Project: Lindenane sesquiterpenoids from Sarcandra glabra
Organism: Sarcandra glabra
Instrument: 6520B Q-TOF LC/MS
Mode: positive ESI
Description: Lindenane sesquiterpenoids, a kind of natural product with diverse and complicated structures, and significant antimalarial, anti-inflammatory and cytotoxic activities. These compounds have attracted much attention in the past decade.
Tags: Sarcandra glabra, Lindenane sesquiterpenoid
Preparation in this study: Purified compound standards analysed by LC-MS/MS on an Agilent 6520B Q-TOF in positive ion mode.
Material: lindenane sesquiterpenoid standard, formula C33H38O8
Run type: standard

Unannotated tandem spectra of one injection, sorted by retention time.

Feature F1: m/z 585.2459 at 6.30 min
<peaks>
57.080 : 31
59.063 : 100
74.068 : 47
74.105 : 12
86.886 : 11
88.881 : 11
191.107 : 25
191.140 : 26
210.060 : 31
210.105 : 51
239.086 : 17
249.983 : 13
262.013 : 15
296.230 : 11
359.439 : 11
367.150 : 12
374.678 : 11
382.998 : 12
392.135 : 13
407.191 : 12
461.165 : 13
503.032 : 13
515.052 : 11
530.544 : 12
531.481 : 14
534.540 : 12
536.917 : 11
566.511 : 15
</peaks>

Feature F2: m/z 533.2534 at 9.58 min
<peaks>
95.088 : 17
285.160 : 8
289.159 : 8
301.161 : 11
312.176 : 8
313.180 : 8
341.214 : 16
351.204 : 10
353.226 : 17
354.207 : 10
361.202 : 8
367.192 : 9
369.214 : 17
382.189 : 9
387.222 : 9
395.201 : 8
397.214 : 44
413.223 : 8
415.232 : 14
455.216 : 22
455.278 : 8
457.234 : 9
473.229 : 54
474.230 : 8
501.224 : 19
505.254 : 12
531.384 : 29
533.250 : 100
</peaks>

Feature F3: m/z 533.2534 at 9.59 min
<peaks>
83.047 : 17
95.049 : 17
95.085 : 22
245.132 : 16
261.164 : 28
263.135 : 18
271.142 : 15
273.132 : 18
285.162 : 17
287.134 : 16
297.150 : 19
299.174 : 19
301.152 : 30
325.141 : 19
340.159 : 16
354.194 : 16
361.168 : 17
361.229 : 15
367.202 : 24
369.217 : 35
389.180 : 20
397.216 : 29
413.204 : 21
427.224 : 30
445.234 : 44
457.241 : 18
473.224 : 100
531.385 : 37
</peaks>

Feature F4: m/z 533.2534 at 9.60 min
<peaks>
105.067 : 32
249.121 : 39
255.107 : 25
258.133 : 32
259.106 : 39
259.143 : 45
260.119 : 33
261.119 : 23
273.130 : 30
287.176 : 58
291.135 : 33
297.157 : 25
298.173 : 26
299.144 : 40
301.157 : 28
315.171 : 28
317.147 : 41
325.163 : 23
327.177 : 24
337.160 : 32
353.195 : 49
367.200 : 41
377.209 : 25
399.196 : 31
413.208 : 27
445.242 : 54
473.236 : 100
531.368 : 59
</peaks>

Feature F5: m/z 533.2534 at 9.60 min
<peaks>
67.061 : 49
87.043 : 44
95.085 : 84
208.092 : 47
215.082 : 48
217.098 : 100
218.096 : 51
231.096 : 44
232.121 : 52
233.134 : 84
243.109 : 57
245.130 : 74
256.119 : 50
263.147 : 50
269.137 : 56
284.132 : 85
285.144 : 55
287.143 : 49
293.130 : 60
297.163 : 92
299.145 : 62
301.159 : 74
303.176 : 48
312.153 : 71
337.161 : 82
349.157 : 65
353.200 : 43
419.194 : 46
</peaks>

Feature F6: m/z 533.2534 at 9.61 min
<peaks>
91.053 : 47
95.082 : 73
167.085 : 70
181.093 : 39
183.081 : 38
191.080 : 100
194.096 : 42
203.088 : 47
205.100 : 63
216.073 : 42
217.098 : 81
227.092 : 47
230.095 : 45
237.090 : 39
241.094 : 93
243.112 : 48
248.108 : 46
254.094 : 70
256.087 : 46
259.115 : 37
261.094 : 48
267.111 : 47
272.132 : 37
273.129 : 57
283.110 : 79
297.119 : 74
303.134 : 42
365.142 : 43
</peaks>
